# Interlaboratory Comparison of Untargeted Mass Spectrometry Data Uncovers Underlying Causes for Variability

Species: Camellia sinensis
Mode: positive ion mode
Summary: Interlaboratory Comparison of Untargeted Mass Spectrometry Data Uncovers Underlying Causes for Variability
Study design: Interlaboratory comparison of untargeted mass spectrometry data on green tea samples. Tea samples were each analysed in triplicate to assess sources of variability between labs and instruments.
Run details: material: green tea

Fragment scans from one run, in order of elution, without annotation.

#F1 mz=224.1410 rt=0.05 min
[79.054, 7]
[93.070, 33]
[94.074, 4]
[97.970, 9]
[101.951, 5]
[119.049, 5]
[121.066, 22]
[122.069, 4]
[137.963, 3]
[138.972, 5]
[141.959, 5]
[165.055, 100]
[165.912, 4]
[166.057, 12]
[167.911, 7]

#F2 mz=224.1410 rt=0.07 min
[58.065, 4]
[60.081, 8]
[79.054, 9]
[93.070, 38]
[97.969, 6]
[101.951, 7]
[119.051, 3]
[121.065, 35]
[137.966, 3]
[141.959, 10]
[153.912, 3]
[165.056, 100]
[166.060, 13]
[167.911, 5]
[167.926, 4]
[182.966, 3]

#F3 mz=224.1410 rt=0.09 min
[79.056, 9]
[93.071, 27]
[97.969, 8]
[101.951, 5]
[119.049, 3]
[121.065, 27]
[141.958, 4]
[165.055, 100]
[166.060, 11]
[167.914, 10]

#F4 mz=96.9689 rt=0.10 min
[68.379, 10]
[80.973, 100]

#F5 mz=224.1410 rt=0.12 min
[60.081, 4]
[79.055, 10]
[93.071, 33]
[97.970, 6]
[101.951, 8]
[119.050, 4]
[121.066, 32]
[122.069, 4]
[137.967, 4]
[141.934, 4]
[141.958, 5]
[165.056, 100]
[165.913, 3]
[166.059, 11]
[167.913, 6]
[190.934, 3]

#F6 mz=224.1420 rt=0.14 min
[58.065, 4]
[79.055, 8]
[91.054, 3]
[93.070, 25]
[97.968, 11]
[101.952, 4]
[119.048, 4]
[121.066, 27]
[141.960, 5]
[165.056, 100]
[166.058, 9]
[167.915, 3]

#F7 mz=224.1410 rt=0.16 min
[58.066, 3]
[79.056, 8]
[93.071, 32]
[97.969, 6]
[101.949, 7]
[113.964, 4]
[119.049, 5]
[121.065, 23]
[165.055, 100]
[165.913, 4]
[166.059, 12]

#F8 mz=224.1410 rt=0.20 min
[79.055, 6]
[93.071, 37]
[97.969, 11]
[101.950, 6]
[119.049, 5]
[121.066, 27]
[122.069, 4]
[165.055, 100]
[166.058, 7]
[167.912, 5]

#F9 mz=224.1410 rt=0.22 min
[58.064, 4]
[79.054, 6]
[93.071, 35]
[94.073, 4]
[97.969, 7]
[101.951, 4]
[119.048, 4]
[121.065, 26]
[122.071, 5]
[141.959, 6]
[165.055, 100]
[165.912, 3]
[166.059, 12]
[167.918, 10]
[185.903, 3]

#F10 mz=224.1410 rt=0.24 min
[79.053, 6]
[93.071, 38]
[97.968, 5]
[101.951, 5]
[119.050, 3]
[121.066, 29]
[153.911, 4]
[165.055, 100]
[165.914, 5]
[166.060, 14]
[167.913, 9]
[168.947, 5]

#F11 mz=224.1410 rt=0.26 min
[58.065, 5]
[60.081, 4]
[79.054, 7]
[93.070, 38]
[97.969, 12]
[101.950, 10]
[119.051, 5]
[121.065, 24]
[137.962, 4]
[141.958, 3]
[153.915, 3]
[165.055, 100]
[166.058, 12]
[167.913, 7]
[190.933, 3]

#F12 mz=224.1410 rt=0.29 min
[60.082, 4]
[79.054, 10]
[91.056, 3]
[93.071, 36]
[97.970, 9]
[101.951, 3]
[121.065, 35]
[122.068, 3]
[137.965, 4]
[141.959, 3]
[153.914, 4]
[165.056, 100]
[166.058, 10]
[167.914, 4]
[182.961, 6]

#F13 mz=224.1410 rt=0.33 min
[58.067, 4]
[79.055, 9]
[93.070, 29]
[94.075, 3]
[97.969, 10]
[101.951, 9]
[119.050, 5]
[121.065, 32]
[138.972, 4]
[141.957, 5]
[165.055, 100]
[166.060, 9]
[167.913, 5]
[182.964, 4]

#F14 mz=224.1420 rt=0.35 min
[58.065, 5]
[79.055, 8]
[93.071, 24]
[97.970, 4]
[101.951, 6]
[121.065, 25]
[165.055, 100]
[166.058, 10]
[167.913, 7]

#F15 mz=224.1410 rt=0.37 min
[79.054, 6]
[93.071, 32]
[97.966, 4]
[101.951, 3]
[121.065, 29]
[122.072, 3]
[138.964, 4]
[146.996, 10]
[163.981, 4]
[165.055, 100]
[166.060, 9]
[166.960, 22]
[168.954, 4]
[182.903, 8]
[182.965, 7]
[186.038, 4]

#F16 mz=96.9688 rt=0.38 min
[70.660, 5]
[71.432, 4]
[80.977, 14]
[82.014, 100]
[83.144, 4]

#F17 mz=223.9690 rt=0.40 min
[58.064, 6]
[79.055, 9]
[93.070, 38]
[97.969, 10]
[101.950, 8]
[119.051, 5]
[120.953, 4]
[121.065, 30]
[138.966, 4]
[140.955, 4]
[141.961, 4]
[142.970, 3]
[147.000, 5]
[163.981, 8]
[165.055, 100]
[166.056, 5]
[166.960, 10]
[182.903, 5]

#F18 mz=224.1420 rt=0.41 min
[79.055, 3]
[90.977, 6]
[93.070, 32]
[119.047, 3]
[121.066, 24]
[165.055, 100]
[166.059, 11]

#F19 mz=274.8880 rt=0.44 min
[69.034, 13]
[81.036, 15]
[84.081, 40]
[96.046, 12]
[97.029, 73]
[99.045, 11]
[109.029, 23]
[116.070, 16]
[127.041, 19]
[128.033, 32]
[128.072, 13]
[130.087, 61]
[134.046, 34]
[139.956, 14]
[140.070, 16]
[143.052, 13]
[143.951, 11]
[146.048, 22]
[158.083, 26]
[169.966, 25]
[180.990, 13]
[194.044, 33]
[197.963, 26]
[198.967, 14]
[211.075, 15]
[212.055, 37]
[212.082, 12]
[213.127, 57]
[214.131, 11]
[216.979, 14]
[232.082, 13]
[234.990, 100]
[236.989, 22]
[259.128, 20]
[260.077, 76]
[260.115, 53]

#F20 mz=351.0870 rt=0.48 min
[81.034, 6]
[97.029, 6]
[111.048, 5]
[127.041, 4]
[128.071, 20]
[130.052, 4]
[130.088, 16]
[172.064, 8]
[173.091, 4]
[174.052, 5]
[174.076, 48]
[176.070, 10]
[188.086, 5]
[191.103, 8]
[192.126, 4]
[194.074, 9]
[194.085, 5]
[201.085, 5]
[203.103, 9]
[208.061, 61]
[209.062, 8]
[212.091, 8]
[219.114, 9]
[226.074, 4]
[227.067, 5]
[238.072, 44]
[253.125, 6]
[256.083, 30]
[269.115, 100]
[270.115, 17]
[281.110, 9]
[299.127, 12]
[300.125, 4]
[317.134, 72]
[318.136, 9]
[335.145, 30]

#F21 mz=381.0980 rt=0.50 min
[150.953, 34]
[158.081, 17]
[175.106, 22]
[191.956, 19]
[201.016, 100]
[208.059, 17]
[219.027, 91]
[219.134, 33]
[221.004, 16]
[270.968, 45]
[288.983, 30]
[297.111, 15]
[297.143, 19]
[337.163, 65]

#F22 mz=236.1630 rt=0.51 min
[58.066, 3]
[81.031, 7]
[84.044, 5]
[87.045, 4]
[109.028, 33]
[111.043, 7]
[118.928, 5]
[130.048, 5]
[133.949, 11]
[146.055, 3]
[147.043, 4]
[148.075, 8]
[151.060, 3]
[153.074, 4]
[154.051, 26]
[155.051, 3]
[158.086, 4]
[161.061, 7]
[164.072, 38]
[165.076, 9]
[166.086, 4]
[174.058, 5]
[175.956, 4]
[176.091, 6]
[177.056, 19]
[179.070, 19]
[192.066, 100]
[192.117, 7]
[193.070, 11]
[193.094, 4]
[194.078, 10]
[200.092, 4]
[210.080, 12]
[218.103, 8]
[220.062, 7]
[220.085, 5]

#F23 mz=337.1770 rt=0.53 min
[81.034, 4]
[97.028, 7]
[111.045, 6]
[112.077, 6]
[114.092, 12]
[130.051, 6]
[153.103, 3]
[158.082, 68]
[159.084, 6]
[164.073, 5]
[172.098, 4]
[175.109, 12]
[176.071, 6]
[185.093, 7]
[187.109, 7]
[194.082, 10]
[208.061, 52]
[209.064, 7]
[212.090, 4]
[220.061, 3]
[221.129, 8]
[226.071, 7]
[237.123, 8]
[238.072, 27]
[239.138, 3]
[253.119, 93]
[254.123, 14]
[255.132, 7]
[256.082, 27]
[257.084, 3]
[265.118, 10]
[283.130, 15]
[301.140, 100]
[302.142, 17]
[319.150, 18]
[320.153, 4]

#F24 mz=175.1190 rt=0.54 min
[84.045, 35]
[97.996, 3]
[107.001, 5]
[116.006, 4]
[129.103, 25]
[130.050, 18]
[130.088, 4]
[158.082, 100]
[159.085, 10]

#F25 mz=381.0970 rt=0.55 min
[153.017, 34]
[181.007, 21]
[197.035, 20]
[201.016, 100]
[218.969, 29]
[219.026, 85]
[270.979, 33]
[306.985, 21]

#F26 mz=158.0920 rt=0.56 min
[67.993, 9]
[69.034, 5]
[72.044, 17]
[76.999, 15]
[79.022, 6]
[84.045, 17]
[85.029, 41]
[86.004, 21]
[95.011, 5]
[96.081, 3]
[97.995, 46]
[98.992, 7]
[99.992, 7]
[102.055, 7]
[105.981, 4]
[107.001, 100]
[107.999, 8]
[108.996, 8]
[111.093, 16]
[112.038, 5]
[112.076, 11]
[114.986, 4]
[116.006, 75]
[117.005, 9]
[130.050, 14]
[130.087, 59]
[131.088, 5]
[137.003, 4]
[140.071, 6]
[144.988, 7]

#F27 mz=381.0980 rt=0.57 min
[85.027, 28]
[123.125, 19]
[150.952, 52]
[153.022, 29]
[157.009, 17]
[158.082, 18]
[163.018, 22]
[171.984, 27]
[182.967, 43]
[191.958, 38]
[199.021, 16]
[201.015, 100]
[201.954, 30]
[201.967, 17]
[203.021, 20]
[205.027, 23]
[211.012, 22]
[215.971, 33]
[219.028, 91]
[220.960, 20]
[226.978, 34]
[229.053, 19]
[229.077, 19]
[253.028, 20]
[260.976, 26]
[261.015, 58]
[265.052, 30]
[270.973, 83]
[273.010, 16]
[288.988, 22]
[292.967, 18]
[293.982, 17]
[302.956, 26]
[303.043, 26]
[306.994, 45]
[319.020, 16]

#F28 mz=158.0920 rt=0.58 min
[58.987, 6]
[67.994, 5]
[72.044, 7]
[76.999, 21]
[79.021, 11]
[84.043, 8]
[85.028, 22]
[86.003, 21]
[90.984, 3]
[95.010, 5]
[97.995, 53]
[98.994, 6]
[99.991, 3]
[102.056, 3]
[105.980, 6]
[107.001, 100]
[107.997, 15]
[108.994, 11]
[111.092, 8]
[112.076, 7]
[114.987, 8]
[116.006, 70]
[117.005, 10]
[123.991, 4]
[130.049, 4]
[130.087, 32]
[137.003, 4]
[144.987, 11]

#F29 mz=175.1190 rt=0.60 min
[84.045, 31]
[86.004, 7]
[97.995, 16]
[107.000, 33]
[112.077, 5]
[116.006, 28]
[129.103, 20]
[130.050, 16]
[130.086, 3]
[134.959, 4]
[137.002, 8]
[158.081, 100]
[159.084, 9]

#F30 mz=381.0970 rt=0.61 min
[150.952, 100]
[177.942, 26]
[191.955, 91]
[194.959, 24]
[195.942, 28]
[201.016, 73]
[201.959, 48]
[201.992, 30]
[209.959, 28]
[215.968, 26]
[218.971, 26]
[219.030, 37]
[221.081, 45]
[228.908, 25]
[234.976, 38]
[234.996, 24]
[239.976, 22]
[247.038, 49]
[252.829, 66]
[260.976, 30]
[261.000, 44]
[261.024, 23]
[265.028, 29]
[269.986, 28]
[270.970, 86]
[272.988, 33]
[276.998, 28]
[288.915, 22]
[288.985, 60]
[293.989, 23]
[298.848, 31]
[303.038, 30]
[306.995, 56]
[307.056, 39]
[336.008, 26]
[366.113, 37]

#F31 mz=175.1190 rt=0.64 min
[67.992, 4]
[76.997, 4]
[79.022, 8]
[84.044, 35]
[86.004, 12]
[95.012, 3]
[97.996, 39]
[98.994, 6]
[107.001, 74]
[108.002, 10]
[112.075, 4]
[116.006, 65]
[116.977, 4]
[117.003, 7]
[129.103, 25]
[130.051, 15]
[130.088, 3]
[134.957, 16]
[135.957, 4]
[137.002, 26]
[146.007, 4]
[149.025, 5]
[158.083, 100]
[159.085, 6]

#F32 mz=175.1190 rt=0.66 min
[58.983, 3]
[76.998, 8]
[79.022, 6]
[84.045, 25]
[86.003, 14]
[96.961, 3]
[97.993, 36]
[107.000, 72]
[108.000, 6]
[108.995, 4]
[116.006, 60]
[117.003, 9]
[118.086, 4]
[129.103, 18]
[130.049, 13]
[130.086, 4]
[130.106, 4]
[131.054, 4]
[134.957, 16]
[137.003, 16]
[149.020, 3]
[158.081, 100]
[158.959, 5]
[159.083, 9]

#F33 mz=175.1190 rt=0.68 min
[67.992, 3]
[76.999, 7]
[79.022, 7]
[84.045, 22]
[86.004, 11]
[97.995, 46]
[98.994, 5]
[99.993, 5]
[107.000, 100]
[107.994, 9]
[116.007, 67]
[116.971, 3]
[117.002, 8]
[129.104, 19]
[130.051, 15]
[134.957, 20]
[135.953, 5]
[137.003, 20]
[158.081, 77]
[158.960, 7]
[159.087, 8]

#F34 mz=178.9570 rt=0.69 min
[61.012, 8]
[76.998, 6]
[79.021, 7]
[84.960, 23]
[86.003, 22]
[90.981, 7]
[95.974, 13]
[97.969, 99]
[97.995, 45]
[98.963, 15]
[98.986, 6]
[98.996, 6]
[99.989, 5]
[99.997, 6]
[100.050, 4]
[106.989, 18]
[107.000, 93]
[108.000, 11]
[108.995, 9]
[113.963, 7]
[116.006, 84]
[117.001, 14]
[117.997, 6]
[120.992, 23]
[123.977, 6]
[134.957, 78]
[135.961, 5]
[137.003, 13]
[139.001, 100]
[139.958, 8]
[140.005, 5]
[140.943, 14]
[141.001, 10]
[141.959, 34]
[146.006, 6]
[157.011, 5]

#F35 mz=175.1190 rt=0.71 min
[84.044, 28]
[129.103, 24]
[130.051, 16]
[130.087, 4]
[158.082, 100]
[158.119, 5]
[159.085, 9]

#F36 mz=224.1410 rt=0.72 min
[79.054, 6]
[84.082, 19]
[93.071, 38]
[96.046, 4]
[97.029, 12]
[119.049, 6]
[121.065, 25]
[130.050, 5]
[146.996, 8]
[148.954, 6]
[150.951, 4]
[164.076, 13]
[165.055, 100]
[166.059, 7]
[167.069, 4]
[178.086, 4]
[180.063, 4]
[213.055, 4]

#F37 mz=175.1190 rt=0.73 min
[84.045, 33]
[129.103, 24]
[130.050, 17]
[130.087, 4]
[158.082, 100]
[159.085, 9]

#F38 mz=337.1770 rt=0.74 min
[81.034, 5]
[97.029, 6]
[111.046, 7]
[112.076, 3]
[114.092, 11]
[130.050, 5]
[153.104, 4]
[158.082, 63]
[159.085, 4]
[164.071, 5]
[172.099, 5]
[175.109, 9]
[176.072, 6]
[185.093, 8]
[187.109, 4]
[194.082, 9]
[207.114, 3]
[208.061, 50]
[209.064, 7]
[209.130, 4]
[212.092, 4]
[221.130, 6]
[226.072, 7]
[237.124, 5]
[238.071, 25]
[239.138, 4]
[253.118, 89]
[254.121, 13]
[255.133, 6]
[256.081, 24]
[257.087, 3]
[265.117, 10]
[283.128, 12]
[301.140, 100]
[302.142, 17]
[319.150, 20]

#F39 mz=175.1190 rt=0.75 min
[84.045, 34]
[97.996, 7]
[107.001, 11]
[116.006, 12]
[129.103, 23]
[130.051, 15]
[130.087, 4]
[134.956, 3]
[137.002, 5]
[158.082, 100]
[159.084, 10]

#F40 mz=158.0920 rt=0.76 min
[58.987, 5]
[67.992, 7]
[72.043, 10]
[76.998, 16]
[79.022, 7]
[84.047, 6]
[85.028, 19]
[86.004, 16]
[97.968, 8]
[97.995, 44]
[98.992, 9]
[99.987, 7]
[102.056, 5]
[105.980, 5]
[107.001, 100]
[107.998, 12]
[108.995, 8]
[111.092, 4]
[112.077, 5]
[114.988, 4]
[116.005, 69]
[117.004, 7]
[126.067, 7]
[130.051, 7]
[130.087, 35]
[137.003, 4]
[139.003, 4]
[144.990, 5]
